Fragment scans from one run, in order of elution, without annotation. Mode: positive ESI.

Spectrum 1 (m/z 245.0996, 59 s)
56.9652 58
70.0654 86
110.0716 58
127.9595 51
163.0283 100
166.9056 52
190.9159 62
210.1136 65

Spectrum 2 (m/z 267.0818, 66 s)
70.0653 8
74.0606 6
110.0714 18
199.1501 4
267.0818 100

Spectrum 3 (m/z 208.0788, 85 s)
59.0496 3
91.0765 3
138.1136 4
149.0596 16
169.1189 5
180.0634 31
181.0684 4
184.9698 25
185.9289 4
190.1237 5
203.9387 16
208.0789 100

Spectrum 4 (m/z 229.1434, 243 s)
67.0548 57
68.8797 51
70.0652 85
81.0700 86
123.1164 61
159.8901 58
210.1840 100

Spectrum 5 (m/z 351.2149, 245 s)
70.0654 6
90.9769 11
281.1506 6
351.2149 100

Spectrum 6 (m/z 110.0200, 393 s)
77.9989 8
81.0336 10
87.0041 100
88.0042 10
96.0093 11
97.0095 5

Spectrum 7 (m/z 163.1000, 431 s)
71.9296 5
72.9374 32
90.9477 16
105.0335 5
113.9638 100
131.9743 41
132.0807 5
154.9902 6
163.0979 33

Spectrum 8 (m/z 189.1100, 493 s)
107.0608 3
148.0870 21
172.0869 18
173.0831 3
189.1138 100

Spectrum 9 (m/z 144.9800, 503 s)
62.9295 18
103.9555 13
121.9662 100
144.9821 6

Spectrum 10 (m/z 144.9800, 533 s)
62.9295 19
103.9555 11
121.9662 100
144.9823 5

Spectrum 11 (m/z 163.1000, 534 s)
72.9374 30
90.9476 10
113.9637 100
122.0713 7
131.9742 39
132.0807 5
154.9899 4
163.0977 88

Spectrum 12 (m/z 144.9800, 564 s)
62.9294 18
103.9555 12
121.9661 100
144.9823 5

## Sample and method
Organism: Homo sapiens
MS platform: Q Exactive
Study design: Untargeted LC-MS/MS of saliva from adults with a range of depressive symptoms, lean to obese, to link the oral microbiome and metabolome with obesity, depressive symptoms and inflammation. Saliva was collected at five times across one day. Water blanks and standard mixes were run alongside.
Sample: time: 19:00 h; extract: 80% methanol; material: saliva
Study: SEED - Saliva Dataset
